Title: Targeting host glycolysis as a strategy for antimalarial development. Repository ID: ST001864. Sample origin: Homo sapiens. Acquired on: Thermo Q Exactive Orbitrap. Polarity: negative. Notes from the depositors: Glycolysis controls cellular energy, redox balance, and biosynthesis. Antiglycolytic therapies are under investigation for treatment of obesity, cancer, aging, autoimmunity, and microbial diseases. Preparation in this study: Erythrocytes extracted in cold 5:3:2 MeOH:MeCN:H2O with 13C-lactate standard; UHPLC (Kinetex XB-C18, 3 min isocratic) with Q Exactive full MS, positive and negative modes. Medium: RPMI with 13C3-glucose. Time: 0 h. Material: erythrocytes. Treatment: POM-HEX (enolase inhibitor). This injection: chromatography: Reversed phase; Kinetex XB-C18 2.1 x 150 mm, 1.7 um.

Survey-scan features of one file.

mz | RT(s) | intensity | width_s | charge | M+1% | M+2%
119.008 | 7 | 7.6e3 | 8 | - | - | -
131.089 | 7 | 7.5e3 | 13 | - | - | -
86.000 | 7 | 6.5e3 | 9 | - | - | -
121.050 | 8 | 6.7e3 | 5 | - | - | -
160.060 | 8 | 8.0e3 | 5 | - | - | -
143.081 | 8 | 7.8e3 | 18 | - | - | -
190.985 | 9 | 8.1e3 | 5 | - | - | -
338.060 | 9 | 8.1e3 | 7 | - | - | -
141.010 | 9 | 7.6e3 | 20 | - | - | -
61.988 | 9 | 6.7e3 | 7 | - | - | -
121.024 | 9 | 5.8e3 | 9 | - | - | -
434.266 | 11 | 7.9e3 | 7 | - | - | -
192.077 | 11 | 6.8e3 | 14 | - | - | -
102.063 | 12 | 9.0e3 | 13 | - | - | -
212.910 | 12 | 9.2e3 | 52 | - | - | -
138.038 | 12 | 7.4e3 | 11 | - | - | -
116.919 | 12 | 7.1e3 | 10 | - | - | -
171.065 | 12 | 6.5e3 | 8 | - | - | -
137.054 | 12 | 6.5e3 | 4 | - | - | -
118.049 | 13 | 6.0e3 | 4 | - | - | -
101.006 | 16 | 6.2e3 | 4 | - | - | -
124.003 | 16 | 5.6e3 | 6 | - | - | -
171.047 | 17 | 6.3e3 | 5 | - | - | -
159.047 | 18 | 7.9e3 | 10 | - | - | -
180.049 | 18 | 7.0e3 | 5 | - | - | -
305.023 | 19 | 7.8e3 | 30 | - | - | -
118.931 | 19 | 6.9e3 | 13 | - | - | -
223.028 | 19 | 5.9e3 | 6 | - | - | -
148.039 | 19 | 8.2e3 | 13 | - | - | -
219.175 | 19 | 7.3e3 | 9 | - | - | -
168.077 | 19 | 7.0e3 | 6 | - | - | -
209.057 | 21 | 8.4e3 | 30 | - | - | -
185.056 | 21 | 7.7e3 | 11 | - | - | -
60.008 | 21 | 7.1e3 | 9 | - | - | -
208.072 | 21 | 7.0e3 | 12 | - | - | -
162.103 | 21 | 6.4e3 | 7 | - | - | -
163.050 | 21 | 6.0e3 | 9 | - | - | -
159.065 | 22 | 7.3e3 | 6 | - | - | -
116.931 | 22 | 7.0e3 | 9 | - | - | -
205.072 | 23 | 9.3e3 | 12 | - | - | -
94.039 | 23 | 7.3e3 | 41 | - | - | -
131.008 | 24 | 9.2e3 | 24 | - | - | -
121.050 | 24 | 8.8e3 | 12 | - | - | -
118.049 | 24 | 6.8e3 | 9 | - | - | -
69.009 | 24 | 5.9e3 | 4 | - | - | -
139.022 | 25 | 7.4e3 | 16 | - | - | -
125.927 | 26 | 8.9e3 | 19 | - | - | -
116.919 | 26 | 8.0e3 | 4 | - | - | -
183.040 | 27 | 9.3e3 | 18 | - | - | -
101.006 | 27 | 9.0e3 | 9 | - | - | -
353.049 | 27 | 8.5e3 | 16 | - | - | -
118.968 | 27 | 7.0e3 | 22 | - | - | -
180.066 | 27 | 6.5e3 | 8 | - | - | -
160.060 | 29 | 8.2e3 | 12 | - | - | -
130.094 | 29 | 7.8e3 | 16 | - | - | -
190.985 | 29 | 7.3e3 | 15 | - | - | -
393.963 | 29 | 7.1e3 | 9 | - | - | -
338.060 | 29 | 6.5e3 | 4 | - | - | -
213.149 | 30 | 6.8e3 | 13 | - | - | -
115.001 | 30 | 6.5e3 | 13 | - | - | -
134.060 | 30 | 6.2e3 | 5 | - | - | -
74.989 | 30 | 8.6e3 | 12 | - | - | -
142.013 | 30 | 7.6e3 | 20 | - | - | -
165.055 | 30 | 6.8e3 | 10 | - | - | -
184.035 | 31 | 8.1e3 | 17 | - | - | -
142.995 | 32 | 8.5e3 | 13 | - | - | -
275.966 | 32 | 7.7e3 | 4 | - | - | -
197.092 | 33 | 8.6e3 | 28 | - | - | -
171.065 | 33 | 7.9e3 | 26 | - | - | -
192.077 | 33 | 7.0e3 | 12 | - | - | -
140.082 | 34 | 8.0e3 | 15 | - | - | -
173.056 | 34 | 7.7e3 | 22 | - | - | -
163.050 | 34 | 7.6e3 | 5 | - | - | -
143.081 | 35 | 8.8e3 | 40 | - | - | -
143.990 | 35 | 8.7e3 | 35 | - | - | -
159.065 | 35 | 8.7e3 | 27 | - | - | -
88.047 | 35 | 8.2e3 | 5 | - | - | -
148.039 | 35 | 7.7e3 | 9 | - | - | -
162.103 | 35 | 7.4e3 | 4 | - | - | -
171.047 | 35 | 7.3e3 | 17 | - | - | -
223.118 | 36 | 8.2e3 | 31 | - | - | -
143.009 | 36 | 8.1e3 | 12 | - | - | -
159.047 | 36 | 6.1e3 | 5 | - | - | -
125.023 | 37 | 8.5e3 | 17 | - | - | -
61.988 | 37 | 6.2e3 | 8 | - | - | -
187.133 | 37 | 9.3e3 | 26 | - | - | -
179.045 | 37 | 6.9e3 | 6 | - | - | -
157.011 | 39 | 8.8e3 | 28 | - | - | -
177.058 | 40 | 7.0e3 | 5 | - | - | -
222.120 | 41 | 7.0e3 | 15 | - | - | -
101.006 | 43 | 8.8e3 | 5 | - | - | -
61.988 | 43 | 7.9e3 | 20 | - | - | -
183.040 | 43 | 7.8e3 | 21 | - | - | -
130.058 | 43 | 6.9e3 | 15 | - | - | -
92.033 | 43 | 6.9e3 | 9 | - | - | -
123.030 | 44 | 7.0e3 | 12 | - | - | -
165.029 | 44 | 7.4e3 | 5 | - | - | -
80.964 | 44 | 6.0e3 | 5 | - | - | -
143.020 | 45 | 8.0e3 | 20 | - | - | -
63.991 | 45 | 6.8e3 | 12 | - | - | -
88.047 | 46 | 8.9e3 | 24 | - | - | -
131.089 | 46 | 7.9e3 | 9 | - | - | -
209.093 | 46 | 7.5e3 | 10 | - | - | -
305.023 | 47 | 8.4e3 | 18 | - | - | -
173.056 | 47 | 7.1e3 | 5 | - | - | -
77.011 | 47 | 6.9e3 | 5 | - | - | -
208.061 | 48 | 9.1e3 | 14 | - | - | -
275.966 | 48 | 8.0e3 | 7 | - | - | -
186.051 | 48 | 7.6e3 | 9 | - | - | -
170.027 | 48 | 7.0e3 | 8 | - | - | -
141.010 | 48 | 6.4e3 | 7 | - | - | -
138.038 | 49 | 8.4e3 | 14 | - | - | -
211.133 | 50 | 7.8e3 | 16 | - | - | -
183.004 | 50 | 7.1e3 | 9 | - | - | -
121.024 | 50 | 6.2e3 | 5 | - | - | -
232.869 | 51 | 7.6e3 | 15 | - | - | -
143.008 | 51 | 7.3e3 | 5 | - | - | -
184.035 | 53 | 8.2e3 | 19 | - | - | -
192.077 | 53 | 7.1e3 | 4 | - | - | -
318.974 | 53 | 6.8e3 | 6 | - | - | -
235.995 | 54 | 9.3e3 | 9 | - | - | -
175.995 | 54 | 8.5e3 | 5 | - | - | -
130.094 | 54 | 7.8e3 | 20 | - | - | -
209.057 | 54 | 6.6e3 | 10 | - | - | -
91.930 | 55 | 8.1e3 | 25 | - | - | -
180.049 | 55 | 7.7e3 | 7 | - | - | -
94.039 | 55 | 7.2e3 | 11 | - | - | -
151.061 | 55 | 8.6e3 | 16 | - | - | -
124.002 | 55 | 8.1e3 | 12 | - | - | -
353.049 | 55 | 7.3e3 | 9 | - | - | -
222.120 | 55 | 5.4e3 | 6 | - | - | -
167.081 | 56 | 8.0e3 | 9 | - | - | -
69.009 | 56 | 7.7e3 | 7 | - | - | -
160.060 | 56 | 7.3e3 | 6 | - | - | -
140.082 | 58 | 8.2e3 | 10 | - | - | -
165.058 | 58 | 6.0e3 | 8 | - | - | -
143.008 | 58 | 7.0e3 | 8 | - | - | -
192.025 | 59 | 7.9e3 | 8 | - | - | -
99.055 | 59 | 6.7e3 | 5 | - | - | -
141.010 | 59 | 6.6e3 | 6 | - | - | -
173.056 | 60 | 8.3e3 | 12 | - | - | -
141.054 | 60 | 8.0e3 | 21 | - | - | -
142.086 | 60 | 6.7e3 | 6 | - | - | -
73.039 | 61 | 8.0e3 | 15 | - | - | -
434.266 | 61 | 7.4e3 | 5 | - | - | -
125.023 | 61 | 8.7e3 | 15 | - | - | -
267.065 | 61 | 8.3e3 | 5 | - | - | -
171.065 | 61 | 7.2e3 | 8 | - | - | -
208.072 | 62 | 8.5e3 | 9 | - | - | -
149.023 | 62 | 7.1e3 | 10 | - | - | -
187.133 | 62 | 7.0e3 | 6 | - | - | -
275.966 | 62 | 6.9e3 | 5 | - | - | -
116.042 | 63 | 9.2e3 | 24 | - | - | -
162.055 | 64 | 7.7e3 | 3 | - | - | -
189.979 | 93 | 9.1e3 | 11 | - | - | -
114.987 | 95 | 8.9e3 | 11 | - | - | -
267.065 | 101 | 9.0e3 | 5 | - | - | -
203.082 | 104 | 8.4e3 | 8 | - | - | -
173.056 | 104 | 8.9e3 | 8 | - | - | -
157.011 | 106 | 8.2e3 | 6 | - | - | -
142.086 | 108 | 7.7e3 | 13 | - | - | -
147.040 | 108 | 9.3e3 | 12 | - | - | -
187.097 | 108 | 9.1e3 | 20 | - | - | -
157.097 | 109 | 8.5e3 | 39 | - | - | -
164.034 | 109 | 7.6e3 | 17 | - | - | -
187.108 | 109 | 7.6e3 | 9 | - | - | -
189.979 | 110 | 8.4e3 | 20 | - | - | -
190.985 | 110 | 7.5e3 | 11 | - | - | -
392.965 | 110 | 7.1e3 | 6 | - | - | -
60.008 | 110 | 6.4e3 | 6 | - | - | -
192.077 | 111 | 8.6e3 | 8 | - | - | -
142.995 | 111 | 8.1e3 | 8 | - | - | -
195.051 | 111 | 7.8e3 | 10 | - | - | -
116.931 | 111 | 7.5e3 | 9 | - | - | -
118.049 | 113 | 9.2e3 | 9 | - | - | -
88.047 | 114 | 8.8e3 | 14 | - | - | -
172.957 | 114 | 8.2e3 | 13 | - | - | -
222.120 | 117 | 8.0e3 | 8 | - | - | -
190.949 | 117 | 7.4e3 | 26 | - | - | -
103.030 | 118 | 8.0e3 | 8 | - | - | -
130.094 | 118 | 7.6e3 | 5 | - | - | -
172.097 | 119 | 9.1e3 | 7 | - | - | -
233.867 | 119 | 8.7e3 | 5 | - | - | -
137.054 | 119 | 8.4e3 | 10 | - | - | -
198.051 | 119 | 8.0e3 | 17 | - | - | -
195.051 | 119 | 9.3e3 | 3 | - | - | -
144.040 | 119 | 8.2e3 | 17 | - | - | -
142.061 | 120 | 6.9e3 | 9 | - | - | -
187.133 | 121 | 7.9e3 | 9 | - | - | -
223.118 | 121 | 7.4e3 | 21 | - | - | -
152.070 | 121 | 7.3e3 | 4 | - | - | -
328.058 | 122 | 7.3e3 | 11 | - | - | -
213.149 | 123 | 8.6e3 | 30 | - | - | -
142.995 | 123 | 9.3e3 | 7 | - | - | -
264.160 | 123 | 8.9e3 | 29 | - | - | -
88.047 | 123 | 7.9e3 | 10 | - | - | -
137.071 | 123 | 6.7e3 | 10 | - | - | -
147.967 | 124 | 9.2e3 | 7 | - | - | -
171.065 | 126 | 7.7e3 | 13 | - | - | -
165.055 | 127 | 8.1e3 | 10 | - | - | -
